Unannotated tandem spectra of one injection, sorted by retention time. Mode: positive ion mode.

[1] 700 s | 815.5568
{815.5613, 999}
{744.5593, 95}
{745.5591, 73}
{277.2198, 62}
{407.2024, 49}
{625.3917, 47}
{226.9460, 44}

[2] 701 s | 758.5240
{758.5219, 999}
{625.3947, 35}
{669.4144, 34}
{277.2197, 30}
{713.4554, 21}
{233.1870, 20}
{361.2453, 17}
{278.2158, 17}
{165.0906, 17}

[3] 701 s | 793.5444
{793.5510, 999}
{713.4406, 101}
{758.5216, 87}
{759.0316, 61}
{625.3956, 51}
{669.4437, 34}
{714.4582, 32}
{277.2199, 30}

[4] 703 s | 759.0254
{757.4740, 999}
{759.0290, 852}
{756.5685, 37}
{713.4402, 32}
{625.3951, 30}
{277.2187, 27}
{670.4241, 25}
{233.1898, 22}
{416.3210, 20}

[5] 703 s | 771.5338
{771.5317, 999}
{669.4252, 58}
{233.1888, 55}
{713.4435, 37}
{625.3928, 30}
{226.9530, 25}
{714.4515, 24}
{670.4171, 22}
{451.2417, 21}
{234.1966, 21}
{757.4667, 19}
{643.5320, 18}
{581.3682, 18}
{736.5053, 18}

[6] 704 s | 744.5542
{744.5540, 999}
{460.2812, 315}
{461.2823, 89}
{462.2980, 19}
{743.0054, 13}

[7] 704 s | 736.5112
{736.5123, 999}
{669.4208, 73}
{670.4265, 38}
{625.3890, 36}
{226.9517, 31}
{734.5424, 29}
{90.9770, 26}
{582.3645, 25}
{277.2165, 25}
{713.4395, 24}
{363.1877, 22}
{626.3959, 21}
{653.5560, 19}
{734.6123, 18}

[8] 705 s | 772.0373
{772.0344, 999}
{625.3956, 75}
{669.4197, 42}
{643.5282, 38}
{133.0864, 32}
{757.4730, 32}
{736.5139, 30}
{769.5591, 29}
{713.4673, 25}
{737.0064, 20}
{737.5284, 20}
{355.0882, 20}

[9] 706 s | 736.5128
{736.5120, 999}
{669.4164, 94}
{713.4567, 39}
{581.3698, 35}
{277.2209, 32}
{537.3273, 30}
{451.2323, 26}
{407.2079, 24}
{625.3815, 21}
{670.4236, 19}

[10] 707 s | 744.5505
{744.5557, 999}
{460.2811, 200}
{461.2795, 82}
{581.3645, 70}
{233.1924, 59}
{669.4051, 58}
{277.2166, 38}
{625.3929, 31}
{537.3405, 26}

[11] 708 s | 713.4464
{713.4463, 999}
{625.3939, 40}
{669.4169, 30}
{581.3694, 22}
{191.1060, 22}
{277.2170, 19}
{711.4385, 16}
{670.4235, 16}
{626.3931, 15}
{537.3405, 14}
{226.9537, 14}
{361.2420, 14}
{133.0893, 13}

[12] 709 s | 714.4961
{714.4974, 999}
{625.3936, 54}
{581.3683, 49}
{669.4120, 44}
{233.1906, 31}
{626.4000, 26}
{277.2177, 20}
{226.9526, 19}
{361.2398, 18}
{582.3735, 18}
{643.5362, 15}
{537.3488, 15}

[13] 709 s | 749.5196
{749.5198, 999}
{669.4220, 74}
{581.3742, 59}
{670.4148, 40}
{746.5715, 39}
{714.4960, 31}
{133.0876, 28}
{747.5891, 28}
{715.0038, 27}
{132.9879, 21}

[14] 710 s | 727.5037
{727.5065, 999}
{685.4392, 73}
{625.3941, 46}
{686.4355, 43}
{581.3647, 39}
{669.4171, 34}
{626.3996, 28}
{582.3773, 25}
{451.2341, 24}
{233.1921, 24}
{247.2082, 23}
{277.2233, 21}

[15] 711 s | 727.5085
{727.5069, 999}
{685.4371, 73}
{625.3906, 49}
{725.5385, 34}
{581.3697, 33}
{669.4258, 29}
{686.4421, 24}
{277.2145, 23}
{233.1898, 23}
{537.3392, 22}
{626.3975, 18}
{582.3676, 16}

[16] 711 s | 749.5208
{749.5198, 999}
{669.4142, 121}
{746.5590, 67}
{670.4225, 64}
{714.5075, 47}
{277.2173, 45}
{747.5997, 44}
{709.3914, 42}
{745.5591, 41}
{209.1206, 38}
{711.3849, 36}
{226.9486, 35}
{747.5593, 35}
{715.5095, 34}

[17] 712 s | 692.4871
{692.4868, 999}
{625.3905, 87}
{537.3455, 34}
{626.3981, 34}
{581.3746, 30}
{407.1982, 30}
{121.0616, 28}
{669.4308, 26}
{277.2177, 25}
{451.2319, 19}

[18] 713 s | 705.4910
{705.4894, 999}
{625.3876, 148}
{581.3774, 103}
{626.3894, 53}
{371.1069, 50}
{355.0685, 45}
{582.3731, 41}

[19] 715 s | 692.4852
{692.4847, 999}
{626.4017, 44}
{581.3683, 37}
{625.3956, 36}
{158.9641, 26}
{226.9506, 21}

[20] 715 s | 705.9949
{705.9942, 999}
{625.3947, 84}
{537.3448, 69}
{233.1877, 42}
{403.2546, 36}
{581.3671, 35}
{277.2176, 30}
{363.1824, 25}
{626.4094, 24}
{582.3684, 20}

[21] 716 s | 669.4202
{669.4205, 999}
{667.6165, 9}
{226.9471, 9}
{667.5299, 9}

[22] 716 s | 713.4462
{713.4478, 999}
{711.4254, 21}

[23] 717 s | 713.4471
{713.4463, 999}

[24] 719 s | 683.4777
{683.4788, 999}
{226.9486, 72}
{327.2295, 56}
{403.2588, 41}
{625.3965, 39}

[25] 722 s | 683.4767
{683.4778, 999}
{681.4441, 117}
{226.9514, 55}
{625.3901, 53}
{80.9507, 50}

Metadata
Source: Homo sapiens
Mass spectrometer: maXis
Preparation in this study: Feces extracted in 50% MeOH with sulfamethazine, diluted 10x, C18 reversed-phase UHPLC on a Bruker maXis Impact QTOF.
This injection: clinical group: HIV infection with opioid and methamphetamine addiction; material: feces; treatment: with buffer; extract: 50% methanol; method: C18 RP-UHPLC, Bruker maXis Impact
Project: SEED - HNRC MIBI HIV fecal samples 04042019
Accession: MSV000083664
